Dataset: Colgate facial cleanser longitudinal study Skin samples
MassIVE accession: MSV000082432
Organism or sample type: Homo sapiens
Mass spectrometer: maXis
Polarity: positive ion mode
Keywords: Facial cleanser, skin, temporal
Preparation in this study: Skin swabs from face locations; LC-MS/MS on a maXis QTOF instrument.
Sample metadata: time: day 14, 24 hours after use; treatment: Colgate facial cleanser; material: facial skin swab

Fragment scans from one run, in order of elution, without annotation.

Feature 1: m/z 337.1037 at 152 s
m/z, I(rel)
98.9766, 6
129.1007, 4
143.1218, 8
151.0941, 6
173.1220, 4
197.1198, 6
205.0814, 4
221.2362, 2
249.1354, 5
249.1944, 7
253.0701, 7
257.0924, 6
273.1356, 4
291.1472, 4
301.0979, 4
301.2101, 6
319.1937, 5
337.1053, 100

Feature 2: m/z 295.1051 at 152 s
m/z, I(rel)
109.1055, 61
115.0403, 47
123.0419, 37
133.0450, 100
133.0908, 40
140.0511, 43
143.0840, 46
145.0436, 62
176.1224, 31
195.1097, 56
199.1533, 39
203.0736, 46
211.0574, 40
211.1352, 43
251.1331, 47
253.1142, 39
255.2268, 39
275.1284, 47
277.1000, 33
278.1306, 34
293.0910, 55
293.1347, 66

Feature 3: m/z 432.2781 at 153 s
m/z, I(rel)
89.0566, 32
151.0435, 32
165.0282, 14
175.0763, 16
177.1165, 22
201.1229, 16
216.1387, 11
221.1396, 12
233.1268, 14
245.0842, 15
261.1150, 15
265.1755, 12
281.0830, 11
284.1440, 14
332.1833, 11
340.2105, 16
360.1962, 12
394.2454, 13
415.2562, 100
416.2528, 22
417.2509, 13
430.2261, 12

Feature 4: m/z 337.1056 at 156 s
m/z, I(rel)
155.1071, 9
167.0809, 3
170.0556, 9
179.0104, 6
205.1031, 8
251.1297, 7
268.1509, 4
278.1502, 7
297.1492, 7
303.1809, 7
337.1076, 100

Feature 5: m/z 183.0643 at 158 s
m/z, I(rel)
95.0478, 27
95.0684, 3
97.9680, 7
123.0409, 6
127.0732, 8
140.0470, 9
147.0788, 6
155.0675, 25
159.9685, 21
165.0907, 8
183.0622, 100

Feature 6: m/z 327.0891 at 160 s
m/z, I(rel)
99.0394, 15
127.0767, 16
151.0424, 18
163.0363, 36
163.1160, 21
173.1263, 16
175.0417, 100
200.0692, 23
205.0496, 29
225.1626, 22
230.1376, 17
245.1512, 20
249.0873, 14
267.1637, 15
274.0991, 17
293.2096, 26
309.0925, 21
311.1522, 16
325.1000, 15
325.1594, 61
325.2770, 27
327.0917, 99

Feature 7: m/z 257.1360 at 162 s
m/z, I(rel)
103.0694, 10
117.0942, 13
129.1243, 14
130.0606, 12
136.1184, 12
159.0760, 9
163.1570, 14
179.1406, 17
181.0426, 12
187.1692, 11
223.1671, 9
224.0164, 7
237.2173, 11
239.1987, 12
241.0801, 11
241.1136, 12
257.1397, 100

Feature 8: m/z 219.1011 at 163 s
m/z, I(rel)
91.0509, 11
155.1069, 7
160.0846, 2
162.0538, 7
169.0654, 9
173.0683, 9
174.0662, 19
183.0247, 8
189.0990, 19
190.0667, 11
200.0986, 10
201.0901, 17
219.1050, 100

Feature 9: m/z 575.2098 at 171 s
m/z, I(rel)
177.0114, 8
188.0872, 4
204.0592, 7
249.1226, 5
251.1341, 6
261.1205, 5
305.1425, 4
307.1496, 4
308.1508, 4
309.1143, 5
327.2530, 5
363.1873, 6
367.2081, 6
390.1311, 5
425.0975, 5
426.0921, 4
449.0636, 5
469.1485, 4
495.1647, 4
558.3595, 5
572.3316, 10
575.2155, 100

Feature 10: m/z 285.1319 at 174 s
m/z, I(rel)
98.0689, 9
121.1073, 7
151.1472, 6
161.1208, 8
162.0987, 6
163.0474, 10
167.0678, 6
176.1492, 7
183.1066, 7
185.0849, 6
187.1445, 11
207.1434, 10
208.2181, 10
214.1901, 10
225.1014, 5
231.1303, 6
243.2294, 4
251.1756, 5
266.1453, 7
268.1242, 7
283.1315, 10
285.1338, 100

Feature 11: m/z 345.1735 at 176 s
m/z, I(rel)
119.0497, 34
127.0793, 36
137.0600, 53
140.0399, 25
149.0639, 30
163.0767, 100
177.1162, 30
181.0515, 92
182.0546, 41
189.0743, 27
198.1876, 26
199.0576, 35
213.1548, 25
233.0360, 27
252.0933, 28
295.1392, 38
305.2030, 26
325.0931, 43
328.1626, 36
343.0767, 34
343.1194, 28
343.2217, 33

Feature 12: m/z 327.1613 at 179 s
m/z, I(rel)
89.0572, 42
122.0383, 28
133.0663, 37
136.0825, 28
137.0633, 58
151.0810, 33
159.0016, 26
163.0772, 100
166.0984, 34
181.0538, 27
181.0837, 28
189.0163, 34
203.1068, 43
233.1162, 32
257.1931, 31
263.1055, 31
267.1605, 30
282.0658, 32
282.1185, 46
283.1314, 26
325.1913, 27
327.1635, 93

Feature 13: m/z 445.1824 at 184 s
m/z, I(rel)
100.0744, 7
127.0434, 7
143.1115, 4
156.0788, 4
195.0618, 4
205.1043, 4
213.1660, 4
227.1258, 5
241.0273, 4
283.1533, 5
286.1337, 5
294.1042, 7
301.1584, 4
307.1203, 5
309.0479, 5
327.1571, 4
391.2482, 5
392.1828, 5
413.1938, 4
429.2509, 5
443.2694, 11
445.1872, 100

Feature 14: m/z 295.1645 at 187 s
m/z, I(rel)
109.0999, 7
123.0419, 11
125.0732, 7
131.0659, 7
139.0547, 23
140.0548, 9
149.1005, 9
159.0845, 9
166.1685, 9
177.0656, 8
182.0793, 7
183.0982, 9
195.1056, 7
204.0794, 6
211.0917, 11
216.1507, 6
235.1714, 8
271.0403, 7
275.2002, 7
277.1617, 19
280.0539, 8
295.1675, 100

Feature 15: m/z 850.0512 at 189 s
m/z, I(rel)
166.0993, 4
216.9571, 6
227.9232, 8
299.9301, 10
319.9369, 11
335.9247, 5
345.1006, 6
359.9475, 5
445.1928, 6
472.9167, 5
484.2433, 4
543.9550, 7
547.1656, 5
563.9743, 7
655.9678, 5
656.9745, 4
675.9866, 21
768.0965, 5
808.0045, 100
809.0159, 11
809.0900, 4
850.0551, 32

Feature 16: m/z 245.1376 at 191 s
m/z, I(rel)
107.0520, 93
124.1100, 46
139.0802, 45
147.1131, 25
159.0796, 55
163.1132, 100
167.0699, 30
171.1149, 24
181.1257, 76
182.1246, 73
184.1094, 40
184.9943, 49
209.1163, 53
227.0995, 51
227.1745, 46

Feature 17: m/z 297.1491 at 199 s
m/z, I(rel)
77.0353, 15
81.0688, 20
99.0795, 18
107.0488, 33
133.0652, 43
156.0407, 17
177.0934, 26
178.0024, 15
191.0756, 14
195.0589, 16
203.0629, 21
219.0153, 15
237.0817, 15
238.1173, 17
239.2377, 23
251.1118, 16
277.1514, 18
279.1364, 100
279.1716, 30
280.1456, 40
280.2021, 19
295.1630, 21

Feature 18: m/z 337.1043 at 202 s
m/z, I(rel)
143.1089, 8
149.1002, 11
181.0808, 8
188.0823, 5
201.1214, 9
209.1503, 8
222.0727, 6
223.0944, 7
251.1265, 7
257.2496, 9
261.1523, 8
277.1181, 10
284.0439, 8
289.2106, 8
293.2763, 8
295.2362, 5
297.0435, 8
318.1326, 9
319.1523, 14
320.1898, 7
335.1826, 32
337.1081, 100

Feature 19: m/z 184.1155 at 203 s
m/z, I(rel)
125.0783, 40
137.0941, 16
140.0495, 5
141.9568, 10
143.0932, 6
154.0617, 18
155.1422, 19
156.1404, 16
159.9590, 14
161.0970, 45
167.1060, 22
170.0528, 14
177.9838, 12
179.1064, 17
184.1187, 100

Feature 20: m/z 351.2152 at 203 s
m/z, I(rel)
139.0783, 2
157.0789, 1
164.1042, 3
181.0763, 2
201.0962, 2
208.1382, 2
209.1239, 2
217.1245, 2
243.0853, 2
245.1443, 2
248.0912, 2
251.1286, 2
293.1769, 2
307.2188, 2
315.1890, 1
315.2287, 2
333.2022, 6
335.1728, 1
349.1061, 1
349.1689, 5
349.1979, 10
351.2120, 100

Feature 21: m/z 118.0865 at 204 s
m/z, I(rel)
118.0648, 31
118.0833, 100
118.1021, 48
118.1231, 27

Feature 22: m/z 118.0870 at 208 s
m/z, I(rel)
117.0472, 4
117.0953, 22
118.0862, 100

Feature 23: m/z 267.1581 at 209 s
m/z, I(rel)
99.0424, 7
107.0893, 10
129.0997, 11
149.1383, 13
151.0784, 13
163.1101, 12
191.1632, 6
203.1430, 5
210.0881, 6
230.1132, 7
231.1566, 7
249.1404, 9
249.1847, 5
250.9644, 5
251.1311, 9
251.1929, 6
267.1557, 100

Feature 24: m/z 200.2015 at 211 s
m/z, I(rel)
93.0695, 28
116.1064, 28
121.0261, 4
181.1219, 31
200.2042, 100

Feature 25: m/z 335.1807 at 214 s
m/z, I(rel)
124.0777, 9
130.0648, 14
135.0795, 12
167.1042, 19
177.0018, 14
177.1303, 14
217.0756, 16
226.9942, 14
245.0686, 10
245.1573, 12
245.1916, 10
249.1146, 11
259.0973, 12
259.1449, 14
265.0912, 10
289.1349, 9
290.0879, 12
291.1569, 11
311.1914, 9
333.1703, 15
333.2004, 24
335.1816, 100

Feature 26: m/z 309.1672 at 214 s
m/z, I(rel)
93.0714, 40
121.0424, 39
143.0980, 18
161.0586, 23
189.1270, 57
197.0831, 44
201.0582, 18
205.1588, 18
209.1512, 24
210.1193, 32
231.2119, 22
236.1210, 22
246.0464, 29
253.1392, 24
263.0346, 23
290.1872, 20
291.1946, 20
292.1513, 30
293.2070, 84
307.1515, 21
307.2021, 21
309.1664, 100

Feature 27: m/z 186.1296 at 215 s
m/z, I(rel)
127.0966, 16
145.1019, 25
145.1219, 16
146.1039, 18
163.1145, 33
164.1200, 6
165.1092, 10
169.1348, 16
170.0543, 25
181.1263, 12
186.1307, 100

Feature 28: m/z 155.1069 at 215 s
m/z, I(rel)
95.0837, 12
99.0404, 15
99.0665, 15
101.0617, 13
109.0988, 30
110.1036, 21
113.0601, 16
119.0840, 53
126.0634, 13
137.0946, 81
155.1039, 100

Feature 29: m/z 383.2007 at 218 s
m/z, I(rel)
80.0236, 11
97.0286, 16
98.0213, 13
169.0854, 11
183.0990, 13
186.1086, 15
193.0943, 10
213.1058, 10
227.1256, 10
249.1151, 13
267.1221, 11
303.2002, 13
308.2203, 11
322.1794, 12
328.1913, 9
348.1905, 10
349.2016, 11
351.2135, 11
366.1967, 10
367.2185, 10
381.2010, 19
383.2006, 100

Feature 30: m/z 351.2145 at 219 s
m/z, I(rel)
119.0878, 6
133.0996, 7
137.0957, 8
165.0964, 8
171.1016, 11
178.9779, 6
181.0186, 8
203.0782, 6
205.1035, 7
226.1251, 9
231.0652, 7
232.1353, 8
261.1397, 5
275.1399, 9
293.1385, 6
313.1391, 6
327.1031, 5
331.2001, 10
333.2129, 17
335.1801, 8
349.2008, 42
351.2100, 100

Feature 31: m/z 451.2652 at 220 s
m/z, I(rel)
101.0592, 11
104.0691, 8
189.1028, 9
193.1231, 10
211.1304, 8
248.0936, 8
250.1088, 14
272.1085, 12
273.0842, 8
293.2027, 12
294.2288, 9
305.1696, 9
327.1568, 9
332.2559, 9
334.0245, 8
335.1902, 14
343.2130, 10
377.2372, 9
434.2069, 9
449.2035, 10
449.2512, 33
451.2659, 100

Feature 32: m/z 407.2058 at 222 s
m/z, I(rel)
121.0994, 11
123.0834, 10
155.1089, 12
190.1693, 10
193.1345, 9
209.1114, 12
219.1322, 8
221.1300, 10
225.0376, 8
227.1218, 8
231.1263, 9
233.1147, 7
251.1328, 25
276.1987, 10
281.1784, 10
285.1139, 8
347.1878, 8
351.1848, 8
385.1964, 8
389.2244, 8
389.2598, 8
407.2097, 100

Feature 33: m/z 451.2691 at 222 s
m/z, I(rel)
156.0865, 10
179.0728, 7
221.1398, 13
225.1221, 7
235.0911, 8
243.1267, 7
243.1619, 9
245.1351, 12
247.1493, 7
249.1125, 9
250.0773, 12
251.1186, 7
261.1374, 7
293.1781, 7
293.2133, 8
295.1482, 8
309.1282, 7
341.2047, 7
357.1081, 8
435.2680, 7
449.2499, 16
451.2646, 100

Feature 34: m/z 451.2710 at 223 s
m/z, I(rel)
89.0594, 8
137.0988, 7
153.0880, 10
155.1129, 7
197.1348, 8
203.1031, 7
221.1159, 8
236.0974, 8
243.1291, 7
245.0941, 6
303.0874, 9
313.1078, 8
335.1772, 10
335.2243, 6
353.2149, 10
394.1913, 7
432.2469, 7
433.2559, 6
434.2585, 6
449.2155, 19
449.2534, 45
451.2677, 100

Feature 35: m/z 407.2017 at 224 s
m/z, I(rel)
109.0618, 9
120.0910, 18
165.0131, 17
165.1298, 15
167.0703, 9
169.0913, 19
183.1009, 11
220.0641, 12
237.1193, 12
255.1100, 17
265.1394, 16
291.1516, 10
303.1973, 12
305.1091, 15
321.1439, 12
322.1966, 15
341.1040, 9
379.2610, 15
387.2241, 14
401.0805, 10
405.1953, 40
407.2007, 100

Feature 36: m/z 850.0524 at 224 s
m/z, I(rel)
91.0597, 4
181.0957, 3
209.0836, 4
247.9405, 4
254.9824, 4
257.1186, 4
271.1025, 4
288.0189, 3
299.9286, 6
391.9216, 3
443.1486, 3
451.9564, 6
543.9766, 4
563.9658, 4
583.9769, 4
675.9939, 15
676.9757, 4
695.9943, 4
808.0016, 100
809.0094, 12
810.0096, 4
850.0508, 25

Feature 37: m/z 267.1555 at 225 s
m/z, I(rel)
105.0684, 9
125.0920, 14
165.0963, 17
175.0661, 16
175.1029, 11
183.1058, 13
192.1129, 16
206.0863, 10
207.0835, 13
209.1223, 11
232.1184, 4
249.1573, 14
251.1297, 14
251.1629, 11
267.1595, 100

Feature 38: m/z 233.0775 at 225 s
m/z, I(rel)
123.0488, 17
163.1134, 15
170.9452, 15
187.0903, 3
187.1286, 10
188.1045, 19
198.1277, 18
199.0643, 17
200.0715, 9
215.1232, 30
216.1266, 11
233.0811, 100

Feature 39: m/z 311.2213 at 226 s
m/z, I(rel)
87.0798, 14
95.0875, 16
99.0430, 13
123.0762, 13
125.0961, 13
151.0413, 16
165.0580, 15
167.0736, 14
171.1130, 17
193.1583, 59
194.1636, 13
205.1588, 27
211.1707, 100
257.1913, 20
267.1423, 16
274.1877, 18
275.1947, 27
276.2148, 17
293.2158, 84
294.2195, 38
295.1386, 18
309.1646, 20

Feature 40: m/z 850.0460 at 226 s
m/z, I(rel)
95.0498, 4
153.0524, 4
217.0911, 4
227.9229, 6
228.9050, 3
248.9182, 4
272.9215, 3
283.0993, 4
291.1079, 3
299.1948, 3
304.9314, 4
348.9740, 5
355.1117, 3
523.9541, 4
563.9753, 3
583.9744, 3
675.9824, 13
693.9875, 3
758.1685, 3
808.0002, 100
809.0024, 16
850.0468, 33

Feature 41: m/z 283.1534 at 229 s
m/z, I(rel)
132.1037, 9
135.1195, 19
156.1185, 22
165.0588, 16
176.1134, 14
187.0834, 17
191.1705, 12
229.0124, 12
245.2213, 9
246.1581, 15
247.2364, 13
249.1526, 12
249.1955, 10
251.0684, 13
263.0522, 13
264.1383, 10
265.1424, 12
266.1524, 10
267.1555, 19
281.1331, 15
281.1640, 11
283.1498, 100

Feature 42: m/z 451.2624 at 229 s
m/z, I(rel)
109.0450, 7
163.0759, 6
189.0924, 10
190.1009, 6
206.1219, 5
224.1171, 8
225.1416, 5
233.1178, 5
247.0948, 5
251.1347, 8
295.1466, 5
299.0944, 5
315.1521, 9
317.1637, 5
331.2305, 5
335.1827, 5
347.2171, 5
391.2001, 7
399.1378, 5
417.2676, 5
449.2479, 32
451.2613, 100

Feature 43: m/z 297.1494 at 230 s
m/z, I(rel)
95.0806, 16
99.0453, 17
109.0980, 16
123.1174, 23
125.0992, 30
139.1101, 17
147.0488, 15
153.0887, 21
179.0980, 20
185.1276, 17
198.0659, 19
211.0717, 14
223.0715, 22
233.1151, 20
237.0941, 69
239.1186, 18
254.1048, 18
255.2709, 17
257.2434, 20
279.1367, 86
279.1795, 19
297.1521, 100

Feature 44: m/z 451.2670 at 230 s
m/z, I(rel)
95.0811, 10
139.0752, 8
139.1147, 7
181.0873, 12
189.1100, 11
193.0995, 8
227.1375, 11
246.1381, 8
247.0883, 8
263.1635, 7
271.0983, 8
323.1067, 11
333.1707, 8
335.1821, 10
369.2428, 7
393.2282, 8
408.2369, 8
432.1653, 7
434.2935, 8
448.2415, 8
449.2561, 31
451.2696, 100

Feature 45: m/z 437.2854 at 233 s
m/z, I(rel)
95.0509, 29
127.0752, 18
136.0828, 23
166.0893, 24
195.1037, 18
215.1431, 32
217.1450, 27
221.0876, 23
221.1314, 25
235.1306, 20
243.1530, 21
249.1063, 34
252.1247, 29
252.1539, 23
258.1204, 26
335.1954, 17
343.0753, 17
349.1387, 18
419.2504, 18
435.2356, 61
435.2706, 38
437.2909, 100

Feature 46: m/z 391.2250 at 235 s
m/z, I(rel)
131.0719, 39
135.1118, 29
153.0616, 33
163.0761, 30
163.1211, 29
167.0292, 33
167.1048, 31
171.1030, 32
175.0382, 40
180.1083, 37
203.1363, 39
209.1236, 52
231.1288, 39
245.1350, 41
282.1815, 37
303.1830, 36
329.2424, 38
372.2202, 36
373.2220, 100
374.2278, 40
386.1591, 39
389.1933, 30

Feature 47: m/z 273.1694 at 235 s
m/z, I(rel)
147.1123, 7
172.1423, 17
190.1136, 16
217.1362, 15
239.1324, 10
244.1275, 18
257.1334, 8
259.0840, 9
271.2622, 15
271.2891, 23
273.1694, 100

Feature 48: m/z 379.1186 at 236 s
m/z, I(rel)
93.0672, 44
123.1137, 46
143.0998, 49
163.1175, 33
165.0644, 54
199.1273, 41
200.1495, 40
201.0495, 55
205.1239, 58
222.1117, 51
236.1645, 36
245.1864, 53
247.1184, 37
295.1334, 46
325.2063, 38
333.2365, 37
343.2287, 41
359.2422, 100
360.2466, 44
364.1415, 34
377.1622, 34
377.2339, 61

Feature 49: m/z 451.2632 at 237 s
m/z, I(rel)
125.0983, 15
157.0832, 17
189.0978, 18
216.1872, 14
245.1496, 20
251.1619, 23
269.1783, 17
292.1649, 14
292.2021, 19
293.2033, 16
295.1585, 14
333.1331, 17
335.1888, 21
336.3637, 14
364.2096, 14
367.1003, 14
379.1982, 16
388.9167, 14
393.2312, 37
415.2409, 22
432.2506, 43
449.2506, 100

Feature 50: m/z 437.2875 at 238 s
m/z, I(rel)
121.0752, 5
127.0781, 9
129.0572, 5
149.0911, 7
163.0718, 8
214.1313, 6
233.0823, 6
245.1454, 6
249.1433, 6
262.1387, 7
284.1373, 8
331.1452, 6
336.1797, 6
339.0460, 7
377.0350, 6
378.0582, 7
419.2888, 7
420.2711, 8
435.2034, 11
435.2274, 14
435.2758, 25
437.2920, 100

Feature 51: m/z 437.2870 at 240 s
m/z, I(rel)
93.0701, 9
129.0166, 8
151.0363, 9
161.1305, 8
193.0827, 7
209.0831, 12
214.1945, 8
233.1531, 9
239.1311, 8
251.0950, 10
265.1405, 8
267.1649, 8
286.0120, 8
307.1627, 10
311.1789, 7
319.1544, 8
324.9237, 9
327.2733, 8
366.0956, 9
371.2158, 10
435.2706, 48
437.2817, 100

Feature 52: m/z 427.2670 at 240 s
m/z, I(rel)
85.0647, 16
125.1050, 19
139.1144, 14
149.0620, 14
149.1345, 12
153.1309, 13
156.0757, 13
157.0986, 12
179.1397, 18
191.1423, 15
209.1510, 18
251.1264, 13
273.0322, 13
293.2151, 12
307.1156, 12
325.1405, 14
346.1710, 16
406.1810, 15
425.1694, 15
425.2390, 20
425.2823, 24
427.2636, 100

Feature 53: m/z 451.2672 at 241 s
m/z, I(rel)
112.0923, 5
125.0918, 5
163.1469, 4
169.1059, 6
227.1321, 4
253.1473, 7
261.1057, 7
267.1297, 5
279.1192, 6
323.1767, 6
333.1735, 6
335.1921, 15
336.1912, 12
355.1993, 5
375.2350, 5
377.1999, 8
391.2018, 6
393.2310, 6
433.2634, 6
449.2108, 5
449.2565, 38
451.2634, 100

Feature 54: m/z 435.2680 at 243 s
m/z, I(rel)
167.0699, 5
177.0863, 6
187.1466, 6
193.0858, 6
213.1113, 9
216.1512, 6
229.0824, 6
231.1239, 16
232.1376, 6
264.0452, 5
264.1358, 5
267.1541, 5
281.0954, 5
291.1957, 7
337.2172, 7
376.1815, 6
383.2053, 6
401.2227, 18
402.2173, 7
427.7223, 6
433.2604, 13
435.2670, 100

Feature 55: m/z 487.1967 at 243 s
m/z, I(rel)
107.0443, 12
125.0627, 13
135.0760, 12
163.0757, 31
174.0259, 11
175.1246, 19
177.0541, 23
179.0717, 11
192.0780, 12
205.0885, 16
213.1064, 12
244.1615, 12
245.0697, 12
248.1227, 13
250.1505, 13
251.0755, 14
261.1074, 25
262.1053, 18
325.1436, 100
326.1447, 35
338.2309, 12
485.2334, 67

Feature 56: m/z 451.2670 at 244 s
m/z, I(rel)
83.0903, 6
125.0970, 7
168.0694, 5
169.0874, 5
179.0786, 7
209.0780, 9
233.1673, 6
249.1438, 6
253.0862, 6
255.1536, 5
265.1106, 8
267.1135, 5
285.1664, 5
295.0828, 6
297.0959, 6
309.1782, 9
335.1830, 29
393.2156, 7
432.2447, 7
449.2124, 6
449.2500, 22
451.2655, 100

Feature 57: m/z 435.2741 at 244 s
m/z, I(rel)
109.0645, 7
153.0925, 5
159.1204, 5
183.1126, 6
189.1123, 11
210.0932, 5
213.1132, 11
231.1209, 5
232.1045, 6
244.1335, 5
245.1371, 15
246.1277, 4
247.0976, 4
299.2076, 6
301.1556, 4
308.2131, 5
381.1302, 5
401.2198, 20
417.2523, 5
433.1763, 4
433.2598, 12
435.2764, 100

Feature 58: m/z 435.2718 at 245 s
m/z, I(rel)
97.1061, 8
99.9174, 5
149.0608, 4
165.1221, 5
171.1005, 5
181.0541, 4
201.1229, 5
205.0838, 5
243.1235, 5
245.1109, 4
245.1412, 6
263.2076, 7
271.1048, 5
275.1768, 5
319.1626, 11
335.1777, 9
384.2150, 6
401.2318, 12
419.2213, 8
431.1655, 5
433.2278, 7
435.2745, 100

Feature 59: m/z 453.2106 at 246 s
m/z, I(rel)
97.0645, 9
98.0271, 9
109.0275, 8
151.0387, 8
165.0876, 11
177.0909, 7
209.0769, 10
235.1766, 8
251.1217, 9
259.1712, 8
287.1003, 7
321.2073, 8
334.1619, 8
335.1787, 11
336.1844, 17
337.1783, 7
377.1948, 9
392.2044, 11
393.2304, 12
434.2658, 7
451.2671, 100
453.2090, 65

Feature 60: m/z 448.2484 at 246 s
m/z, I(rel)
101.0635, 78
123.0807, 48
127.0739, 45
135.0908, 48
165.0962, 59
168.1151, 60
187.1087, 49
245.1447, 100
251.1201, 47
262.1138, 41
291.1526, 68
309.1700, 79
349.1848, 45
390.1942, 47
396.2137, 37
406.9962, 40
411.2753, 75
413.2187, 57
429.3003, 84
431.2417, 57
432.2514, 38
446.2443, 55

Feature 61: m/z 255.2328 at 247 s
m/z, I(rel)
85.1000, 19
97.0592, 18
101.0634, 14
105.0285, 45
119.0873, 20
129.0907, 16
143.1096, 30
151.0932, 17
154.1280, 23
163.0739, 100
183.1021, 30
183.1690, 21
185.1441, 17
199.1751, 40
209.1046, 13
231.0989, 21
236.1218, 25
237.0799, 20
237.2191, 23
238.2204, 11
239.1245, 50
253.0989, 17

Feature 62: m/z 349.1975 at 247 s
m/z, I(rel)
96.0899, 14
142.0886, 20
149.1292, 11
190.0999, 16
191.1084, 16
209.0762, 12
209.1152, 20
229.0904, 12
259.1713, 12
259.2376, 8
278.0970, 20
281.1688, 16
293.1729, 9
304.1345, 16
305.1703, 18
312.2233, 7
331.1190, 13
331.2042, 21
333.1949, 8
333.2213, 11
347.1845, 24
349.1965, 100

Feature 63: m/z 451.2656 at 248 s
m/z, I(rel)
110.0689, 10
122.0245, 10
155.0898, 9
181.1221, 9
237.1278, 9
249.1543, 9
252.1190, 8
263.1031, 9
265.1301, 9
292.1715, 9
309.1656, 37
320.1521, 9
335.1828, 15
362.1121, 10
395.1862, 9
434.2771, 10
434.3149, 9
447.0971, 10
449.1697, 12
449.2613, 39
449.3455, 12
451.2686, 100
